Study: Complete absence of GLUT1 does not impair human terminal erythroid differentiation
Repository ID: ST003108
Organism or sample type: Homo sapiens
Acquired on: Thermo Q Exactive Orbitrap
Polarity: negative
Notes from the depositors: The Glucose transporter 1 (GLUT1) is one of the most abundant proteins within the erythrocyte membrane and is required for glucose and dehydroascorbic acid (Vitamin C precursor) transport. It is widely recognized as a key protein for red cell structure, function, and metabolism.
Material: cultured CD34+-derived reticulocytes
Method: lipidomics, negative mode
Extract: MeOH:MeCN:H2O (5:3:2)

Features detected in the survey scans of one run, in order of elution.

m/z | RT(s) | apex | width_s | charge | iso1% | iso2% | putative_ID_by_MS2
319.094 | 63 | 2.3e5 | 8 | 1 | 12 | - |
238.094 | 64 | 4.8e5 | 9 | 1 | 9 | - |
318.980 | 68 | 5.9e5 | 3 | 1 | 7 | - |
673.187 | 71 | 6.5e5 | 3 | 1 | 43 | 9 |
157.122 | 71 | 1.3e6 | 5 | 1 | 11 | - |
249.149 | 79 | 4.3e5 | 3 | 1 | 14 | - |
223.133 | 79 | 3.8e6 | 3 | 1 | 14 | 1 | C13H19O3-
195.138 | 79 | 3.2e5 | 3 | 1 | 13 | - |
247.170 | 82 | 2.1e5 | 3 | 1 | 16 | - |
223.028 | 85 | 4.3e6 | 3 | - | - | - |
239.059 | 85 | 1.9e6 | 3 | 1 | 2 | 10 |
224.027 | 85 | 5.8e5 | 3 | 1 | 8 | 7 |
225.025 | 85 | 4.4e5 | 3 | - | - | - |
240.058 | 85 | 2.3e5 | 3 | 1 | 10 | 7 |
368.976 | 86 | 1.2e6 | 3 | 1 | 7 | - |
412.966 | 86 | 4.1e5 | 3 | 1 | 9 | - |
471.260 | 87 | 2.6e5 | 3 | 1 | 27 | 5 |
265.181 | 89 | 6.6e5 | 3 | 1 | 20 | - | C16H25O3-
247.170 | 90 | 1.2e6 | 3 | 1 | 15 | - |
277.181 | 90 | 2.3e8 | 3 | 1 | 19 | 2 |
359.184 | 90 | 1.7e6 | 3 | 1 | 18 | 3 |
201.025 | 90 | 1.2e6 | 116 | 1 | 11 | 15 |
275.165 | 90 | 1.1e6 | 3 | 1 | 14 | 48 |
213.572 | 90 | 9.0e5 | 3 | - | - | - |
231.175 | 90 | 7.7e5 | 3 | 1 | 14 | 5 |
205.159 | 90 | 7.6e5 | 3 | 1 | 16 | - |
299.162 | 90 | 6.7e5 | 3 | 1 | 28 | - |
315.137 | 90 | 6.4e5 | 3 | 1 | 18 | - |
577.351 | 90 | 4.6e5 | 2 | 1 | 41 | - |
454.140 | 90 | 3.8e5 | 3 | 1 | 31 | - |
453.143 | 90 | 3.3e5 | 3 | - | - | - |
276.697 | 90 | 3.2e5 | 3 | - | - | - |
233.191 | 90 | 2.9e5 | 3 | - | - | - |
435.170 | 90 | 2.1e5 | 3 | - | - | - |
419.193 | 90 | 2.1e5 | 3 | 1 | 37 | - |
375.158 | 90 | 1.8e5 | 3 | - | - | - |
593.324 | 90 | 1.8e5 | 2 | - | - | - |
277.662 | 91 | 3.3e5 | 3 | 1 | 19 | - |
362.158 | 91 | 2.9e5 | 3 | - | - | - |
235.973 | 91 | 2.1e6 | 108 | 1 | 6 | 2 |
